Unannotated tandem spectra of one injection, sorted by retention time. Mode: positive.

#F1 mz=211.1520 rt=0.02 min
{93.067, 376}
{96.079, 944}
{98.052, 871}
{106.063, 431}
{109.107, 358}
{114.093, 678}
{115.056, 999}
{116.967, 367}
{127.086, 440}
{183.159, 385}

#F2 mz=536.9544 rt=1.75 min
{289.944, 999}
{401.925, 872}
{424.964, 364}
{436.882, 423}
{443.924, 326}
{454.912, 453}
{472.914, 961}
{490.924, 428}
{495.933, 597}
{513.951, 364}

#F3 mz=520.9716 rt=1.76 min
{273.959, 166}
{378.920, 507}
{385.954, 415}
{401.947, 440}
{403.966, 999}
{419.955, 170}
{426.997, 217}
{472.896, 449}
{479.955, 178}
{490.921, 294}

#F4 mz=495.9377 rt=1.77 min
{308.126, 378}
{360.897, 414}
{378.928, 999}
{380.895, 614}
{383.949, 500}
{414.932, 342}
{446.948, 371}
{453.985, 407}
{472.922, 471}
{490.910, 450}

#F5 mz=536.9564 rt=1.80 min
{289.943, 270}
{378.923, 415}
{401.946, 273}
{419.947, 783}
{436.883, 243}
{454.909, 472}
{472.907, 999}
{490.923, 483}
{495.919, 715}
{513.931, 333}

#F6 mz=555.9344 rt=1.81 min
{284.926, 538}
{289.934, 626}
{290.179, 560}
{359.939, 560}
{399.059, 560}
{402.901, 801}
{420.927, 999}
{443.834, 560}
{460.057, 560}
{539.866, 714}

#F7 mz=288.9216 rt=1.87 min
{97.033, 658}
{116.073, 749}
{119.054, 953}
{123.071, 999}
{128.046, 749}
{176.895, 318}

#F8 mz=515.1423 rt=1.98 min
{282.118, 967}
{283.084, 457}
{336.978, 457}
{344.096, 446}
{353.118, 638}
{365.104, 999}
{374.039, 755}
{379.977, 489}
{403.025, 446}
{425.987, 595}

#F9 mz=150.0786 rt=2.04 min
{80.099, 202}
{89.042, 165}
{91.065, 176}
{94.033, 707}
{96.055, 314}
{106.051, 157}
{108.044, 943}
{109.054, 329}
{123.082, 198}
{150.075, 999}

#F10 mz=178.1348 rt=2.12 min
{105.055, 795}
{106.065, 537}
{107.065, 999}
{108.092, 795}
{109.069, 483}
{109.119, 440}
{119.031, 516}
{132.038, 559}
{134.067, 655}
{135.084, 398}

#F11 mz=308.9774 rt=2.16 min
{98.043, 560}
{108.049, 999}
{120.043, 489}
{127.080, 510}
{136.057, 714}
{137.043, 683}
{162.081, 489}
{175.009, 560}
{293.150, 571}
{307.142, 510}

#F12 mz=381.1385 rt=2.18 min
{94.042, 38}
{119.033, 79}
{121.036, 72}
{125.070, 122}
{136.061, 999}
{137.058, 121}
{138.046, 23}
{181.097, 63}

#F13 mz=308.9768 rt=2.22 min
{94.033, 421}
{116.049, 452}
{131.030, 452}
{135.058, 536}
{136.059, 463}
{136.974, 999}
{150.081, 778}
{272.940, 452}
{293.108, 442}
{303.117, 505}

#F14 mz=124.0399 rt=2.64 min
{106.634, 120}
{119.651, 191}
{122.418, 999}

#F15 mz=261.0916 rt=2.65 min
{97.008, 362}
{105.045, 787}
{107.057, 327}
{110.047, 999}
{113.065, 495}
{120.035, 407}
{121.034, 460}
{123.056, 583}
{136.073, 416}
{141.081, 389}

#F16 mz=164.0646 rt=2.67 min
{94.040, 465}
{97.019, 386}
{105.066, 366}
{109.045, 485}
{120.036, 999}
{121.046, 613}
{122.096, 376}
{137.049, 366}
{146.067, 465}
{149.037, 455}

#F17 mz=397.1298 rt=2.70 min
{117.068, 320}
{121.022, 368}
{136.058, 328}
{137.052, 999}
{150.073, 823}
{197.111, 376}
{235.146, 320}
{261.091, 855}
{301.050, 695}
{338.024, 352}

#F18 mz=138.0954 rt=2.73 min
{93.064, 206}
{94.051, 586}
{110.036, 402}
{119.035, 999}

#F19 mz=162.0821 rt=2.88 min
{93.023, 78}
{94.036, 101}
{96.025, 157}
{102.053, 999}
{108.038, 302}
{119.034, 130}
{120.053, 283}
{135.103, 168}
{136.044, 101}
{149.064, 153}

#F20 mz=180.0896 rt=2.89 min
{93.063, 185}
{94.061, 204}
{95.048, 251}
{97.071, 246}
{107.083, 237}
{108.072, 180}
{110.037, 999}
{135.028, 185}
{138.086, 180}
{153.039, 189}

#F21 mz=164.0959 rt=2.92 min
{94.031, 211}
{106.041, 233}
{107.038, 244}
{108.043, 278}
{117.034, 233}
{119.037, 866}
{120.044, 638}
{122.059, 427}
{134.052, 189}
{164.092, 999}

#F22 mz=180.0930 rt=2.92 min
{94.060, 229}
{108.036, 215}
{110.036, 999}
{111.078, 170}
{121.064, 371}
{124.047, 188}
{125.078, 165}
{135.034, 174}
{137.077, 229}
{153.043, 289}

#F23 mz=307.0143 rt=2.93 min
{98.058, 363}
{99.087, 219}
{112.080, 301}
{136.085, 301}
{144.080, 301}
{154.979, 233}
{155.083, 999}
{258.098, 349}
{290.082, 240}
{290.927, 246}

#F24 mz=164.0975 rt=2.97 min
{94.040, 338}
{107.032, 152}
{108.052, 227}
{119.031, 200}
{120.045, 595}
{121.049, 999}
{122.058, 169}
{123.060, 122}
{148.059, 132}
{162.082, 167}

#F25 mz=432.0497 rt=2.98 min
{107.081, 69}
{127.049, 63}
{281.028, 63}
{298.034, 74}
{307.013, 999}
{308.013, 266}
{309.017, 86}
{324.014, 101}
{348.050, 77}
{375.025, 58}

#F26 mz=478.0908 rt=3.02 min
{111.044, 312}
{282.123, 325}
{307.005, 331}
{312.090, 356}
{324.010, 999}
{351.067, 437}
{352.026, 606}
{398.032, 431}
{406.107, 350}
{425.067, 331}

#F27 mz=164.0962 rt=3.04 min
{93.024, 152}
{94.037, 306}
{106.039, 141}
{107.037, 130}
{119.034, 540}
{120.043, 531}
{121.049, 999}
{122.066, 206}
{149.065, 205}
{164.094, 745}

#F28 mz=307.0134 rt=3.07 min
{97.022, 81}
{98.059, 175}
{99.091, 385}
{110.072, 130}
{114.061, 106}
{121.053, 83}
{125.070, 85}
{127.086, 820}
{155.087, 999}
{299.998, 81}

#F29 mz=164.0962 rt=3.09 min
{93.028, 328}
{94.038, 649}
{96.051, 150}
{107.037, 177}
{108.041, 405}
{119.036, 295}
{120.043, 533}
{121.051, 999}
{122.055, 290}
{164.092, 991}

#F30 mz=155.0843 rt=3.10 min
{95.053, 253}
{97.075, 294}
{99.089, 999}
{101.037, 253}
{113.148, 110}
{127.083, 725}
{128.089, 267}
{130.978, 110}
{136.097, 404}
{155.081, 568}

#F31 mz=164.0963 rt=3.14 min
{93.030, 285}
{94.034, 251}
{107.035, 153}
{108.044, 375}
{119.036, 284}
{120.042, 535}
{121.050, 999}
{122.055, 309}
{123.065, 214}
{164.093, 839}

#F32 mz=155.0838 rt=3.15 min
{71.934, 110}
{97.075, 150}
{98.054, 144}
{99.093, 620}
{100.083, 168}
{107.085, 82}
{109.080, 153}
{127.082, 999}
{128.096, 113}

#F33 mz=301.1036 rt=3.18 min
{95.981, 261}
{109.041, 999}
{121.996, 269}
{123.066, 330}
{128.076, 304}
{137.032, 825}
{182.115, 321}
{282.111, 495}
{284.095, 269}
{285.130, 287}

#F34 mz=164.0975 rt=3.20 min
{93.028, 304}
{94.036, 452}
{108.041, 249}
{119.032, 228}
{120.039, 704}
{121.049, 999}
{122.056, 424}
{123.064, 348}
{148.067, 135}
{149.062, 146}

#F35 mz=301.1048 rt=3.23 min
{97.059, 195}
{102.040, 278}
{109.041, 999}
{120.037, 290}
{121.046, 278}
{122.056, 431}
{123.112, 160}
{137.038, 319}
{155.074, 284}
{301.107, 319}

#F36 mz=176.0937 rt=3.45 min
{98.054, 246}
{100.069, 298}
{103.051, 402}
{105.045, 999}
{116.076, 467}
{130.062, 506}
{132.048, 208}
{134.081, 260}
{136.995, 84}
{160.047, 272}

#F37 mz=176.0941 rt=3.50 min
{98.055, 225}
{100.110, 178}
{105.046, 999}
{106.068, 235}
{116.079, 293}
{117.054, 204}
{119.040, 162}
{125.985, 110}
{130.076, 162}
{160.053, 277}

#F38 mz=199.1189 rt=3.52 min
{95.056, 504}
{97.046, 460}
{108.069, 443}
{109.091, 443}
{110.093, 443}
{111.082, 434}
{125.076, 547}
{125.116, 469}
{126.077, 434}
{153.107, 999}

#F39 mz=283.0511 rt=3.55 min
{94.034, 284}
{106.047, 118}
{110.075, 118}
{119.036, 146}
{123.066, 185}
{133.052, 105}
{135.060, 116}
{136.060, 269}
{137.046, 133}
{150.077, 999}

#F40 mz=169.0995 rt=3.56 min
{98.059, 999}
{108.042, 345}
{113.104, 247}
{141.101, 339}

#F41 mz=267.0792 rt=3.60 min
{93.040, 467}
{99.035, 302}
{107.049, 999}
{110.046, 440}
{113.021, 367}
{120.052, 394}
{122.068, 238}
{123.077, 394}
{250.099, 330}
{265.078, 348}

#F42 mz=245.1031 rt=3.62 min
{94.063, 25}
{97.074, 36}
{98.057, 146}
{108.062, 24}
{110.024, 27}
{111.052, 40}
{125.070, 999}
{126.070, 55}
{153.100, 28}
{181.099, 352}

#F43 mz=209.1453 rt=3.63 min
{91.045, 176}
{93.036, 161}
{94.021, 253}
{95.056, 188}
{98.059, 727}
{106.059, 287}
{115.062, 276}
{122.070, 957}
{128.054, 172}
{139.094, 999}

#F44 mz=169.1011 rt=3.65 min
{96.075, 427}
{97.081, 780}
{98.052, 999}
{107.054, 874}
{113.106, 239}
{114.086, 468}
{121.069, 531}
{122.059, 603}

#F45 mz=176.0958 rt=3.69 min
{95.060, 241}
{102.073, 283}
{105.042, 987}
{106.056, 175}
{115.082, 90}
{115.958, 84}
{116.076, 999}
{120.075, 211}
{121.074, 114}
{134.093, 451}

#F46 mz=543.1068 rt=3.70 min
{267.079, 242}
{278.142, 264}
{296.097, 261}
{297.092, 416}
{299.129, 352}
{301.138, 261}
{302.148, 229}
{340.059, 179}
{479.102, 421}
{543.105, 999}

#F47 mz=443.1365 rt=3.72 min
{107.047, 170}
{122.086, 92}
{136.057, 111}
{267.073, 457}
{280.082, 150}
{308.078, 278}
{361.131, 100}
{365.062, 102}
{379.136, 999}
{443.130, 434}

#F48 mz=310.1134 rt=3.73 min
{107.050, 999}
{116.070, 474}
{119.044, 394}
{121.072, 343}
{127.034, 636}
{129.071, 394}
{267.078, 394}
{269.011, 666}
{292.106, 333}
{308.133, 454}

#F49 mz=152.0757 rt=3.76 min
{106.060, 154}
{107.050, 999}
{108.052, 161}
{111.012, 54}
{112.078, 154}
{141.055, 50}

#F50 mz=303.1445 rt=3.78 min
{105.932, 39}
{107.052, 798}
{108.055, 53}
{122.064, 40}
{152.034, 47}
{154.097, 41}
{253.077, 54}
{287.018, 39}
{287.092, 40}
{303.144, 999}

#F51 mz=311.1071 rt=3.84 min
{101.067, 94}
{107.050, 999}
{120.068, 83}
{123.069, 102}
{152.068, 88}
{247.113, 100}
{248.115, 94}
{269.021, 115}
{293.162, 596}
{311.108, 135}

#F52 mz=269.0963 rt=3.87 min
{91.049, 333}
{100.074, 999}
{103.047, 300}
{107.045, 873}
{109.060, 320}
{120.049, 293}
{124.082, 859}
{125.075, 400}
{132.071, 293}
{267.100, 519}

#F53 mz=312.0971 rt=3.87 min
{89.936, 93}
{107.047, 560}
{108.047, 87}
{118.048, 93}
{120.042, 89}
{122.053, 111}
{293.057, 130}
{293.160, 739}
{294.151, 271}
{312.098, 999}

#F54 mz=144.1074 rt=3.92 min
{94.020, 380}
{111.897, 160}
{112.018, 769}
{113.025, 999}
{114.059, 290}

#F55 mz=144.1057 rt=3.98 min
{113.029, 999}
{114.026, 40}

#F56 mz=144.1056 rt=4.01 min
{112.017, 999}
{113.024, 226}
{114.106, 71}
{126.034, 251}

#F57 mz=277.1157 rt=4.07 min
{91.049, 999}
{95.056, 662}
{108.052, 878}
{119.041, 837}
{121.031, 648}
{125.065, 486}
{128.036, 689}
{134.102, 526}
{148.043, 702}
{275.122, 878}

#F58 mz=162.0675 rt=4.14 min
{91.002, 31}
{93.040, 190}
{102.007, 66}
{105.065, 175}
{111.049, 75}
{120.053, 999}
{121.072, 95}

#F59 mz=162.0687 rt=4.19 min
{103.021, 114}
{105.078, 140}
{105.857, 55}
{118.043, 127}
{120.054, 999}
{121.059, 283}

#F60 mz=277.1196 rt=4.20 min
{94.035, 210}
{97.075, 150}
{105.034, 158}
{107.048, 999}
{108.048, 315}
{115.083, 150}
{121.029, 146}
{125.062, 128}
{126.074, 139}
{146.074, 124}

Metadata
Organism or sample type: Bacteria (unidentified marine isolate)
Mass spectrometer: micrOTOF-Q II
Sample: method: C18 reverse phase, ESI positive, micrOTOF-Q II; extract: ethyl acetate; insecticidal activity class: B; material: bacterial culture extract; medium: A1 liquid medium
Data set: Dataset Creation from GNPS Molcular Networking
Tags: Marine, Bacteria
